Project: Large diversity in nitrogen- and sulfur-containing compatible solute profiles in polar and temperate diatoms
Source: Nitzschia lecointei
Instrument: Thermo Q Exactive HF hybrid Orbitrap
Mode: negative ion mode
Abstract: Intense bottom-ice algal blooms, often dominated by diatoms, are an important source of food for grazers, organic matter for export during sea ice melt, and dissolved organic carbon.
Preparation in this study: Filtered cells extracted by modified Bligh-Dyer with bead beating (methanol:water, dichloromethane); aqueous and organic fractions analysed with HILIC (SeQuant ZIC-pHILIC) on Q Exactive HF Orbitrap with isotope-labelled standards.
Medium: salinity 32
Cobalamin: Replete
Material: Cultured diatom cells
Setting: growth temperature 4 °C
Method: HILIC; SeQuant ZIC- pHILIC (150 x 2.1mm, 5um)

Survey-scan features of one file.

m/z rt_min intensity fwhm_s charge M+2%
150.030 18.95 2.8e5 6 - -
146.035 18.95 2.6e5 4 - -
166.062 18.95 2.5e5 19 - -
152.046 18.95 2.5e5 7 - -
100.039 18.95 1.9e5 32 - -
98.035 18.95 1.9e5 8 - -
127.050 18.95 1.9e5 7 - -
87.019 18.95 1.6e5 31 - -
140.046 18.95 1.6e5 24 - -
227.478 18.95 1.5e5 11 - -
120.019 18.95 1.5e5 15 - -
123.019 18.95 1.5e5 25 - -
176.046 18.95 1.2e5 10 - -
112.039 18.95 1.1e5 6 - -
60.979 18.96 2.9e5 38 - -
87.044 18.96 1.2e5 21 - -
585.324 18.99 2.7e5 53 - -
73.028 19.01 1.1e5 16 - -
171.012 19.02 1.9e5 44 - -
166.054 19.02 1.1e5 32 - -
115.039 19.04 1.8e5 96 - -
337.907 19.04 1.2e5 38 - -
60.967 19.05 6.6e5 4 - -
172.957 19.05 9.2e4 9 - -
72.992 19.09 1.5e5 30 - -
89.023 19.09 1.1e5 9 - -
139.050 19.09 8.9e4 7 - -
95.979 19.10 1.2e5 19 - -
61.027 19.13 3.0e5 22 - -
214.082 19.13 1.9e5 6 - -
150.030 19.13 1.2e5 11 - -
76.969 19.15 2.1e5 61 - -
108.039 19.15 1.4e5 12 - -
118.941 19.16 1.4e5 14 - -
110.024 19.16 1.3e5 24 - -
133.059 19.16 1.2e5 5 - -
165.040 19.16 9.2e4 6 - -
61.005 19.18 2.4e5 17 - -
67.029 19.18 1.9e5 10 - -
89.013 19.19 2.1e5 10 - -
183.067 19.19 1.4e5 6 - -
156.056 19.19 1.2e5 6 - -
120.019 19.21 1.9e5 6 - -
190.073 19.21 1.9e5 18 - -
184.062 19.21 1.8e5 6 - -
133.040 19.21 1.8e5 18 - -
164.046 19.21 1.7e5 16 - -
135.055 19.21 1.5e5 6 - -
88.003 19.21 1.3e5 28 - -
174.067 19.21 1.3e5 8 - -
210.078 19.21 1.2e5 12 - -
99.008 19.21 9.8e4 9 - -
60.869 19.22 6.7e5 13 - -
61.027 19.24 2.7e5 8 - -
114.935 19.24 1.2e5 19 - -
173.046 19.25 2.4e5 14 - -
146.035 19.25 2.2e5 11 - -
110.043 19.25 1.5e5 47 - -
100.003 19.25 1.3e5 9 - -
96.056 19.27 1.4e5 10 - -
246.930 19.27 1.3e5 11 - -
94.029 19.27 1.2e5 12 - -
60.869 19.30 6.9e5 9 - -
157.051 19.32 5.1e5 16 - -
84.008 19.32 2.0e5 18 - -
164.082 19.32 1.5e5 7 - -
214.934 19.33 9.0e4 13 - -
96.969 19.36 1.0e5 9 - -
60.978 19.38 3.1e5 11 - -
60.957 19.38 2.2e5 11 - -
128.034 19.38 1.2e5 42 - -
84.019 19.39 1.2e5 18 - -
115.075 19.41 1.0e5 17 - -
60.979 19.42 2.6e5 44 - -
61.009 19.42 1.6e5 9 - -
115.003 19.42 9.3e4 14 - -
253.903 19.44 1.5e5 12 - -
112.998 19.44 1.1e5 18 - -
146.035 19.46 3.1e5 6 - -
89.013 19.46 2.5e5 8 - -
210.078 19.46 1.4e5 7 - -
191.093 19.46 1.2e5 7 - -
60.869 19.47 7.2e5 22 - -
191.057 19.49 1.3e5 11 - -
89.023 19.49 1.1e5 13 - -
61.027 19.50 3.1e5 21 - -
97.040 19.52 3.4e5 41 - -
84.008 19.52 1.4e5 9 - -
227.478 19.53 2.1e5 24 - -
117.019 19.53 1.8e5 34 - -
193.073 19.55 1.2e5 12 - -
110.043 19.55 1.1e5 7 - -
60.967 19.56 6.8e5 6 - -
91.021 19.56 1.3e5 10 - -
280.906 19.56 1.0e5 10 - -
61.017 19.58 3.9e5 14 - -
127.050 19.60 1.7e5 24 - -
165.019 19.61 1.4e5 47 - -
60.979 19.63 2.7e5 7 - -
222.915 19.63 1.5e5 6 - -
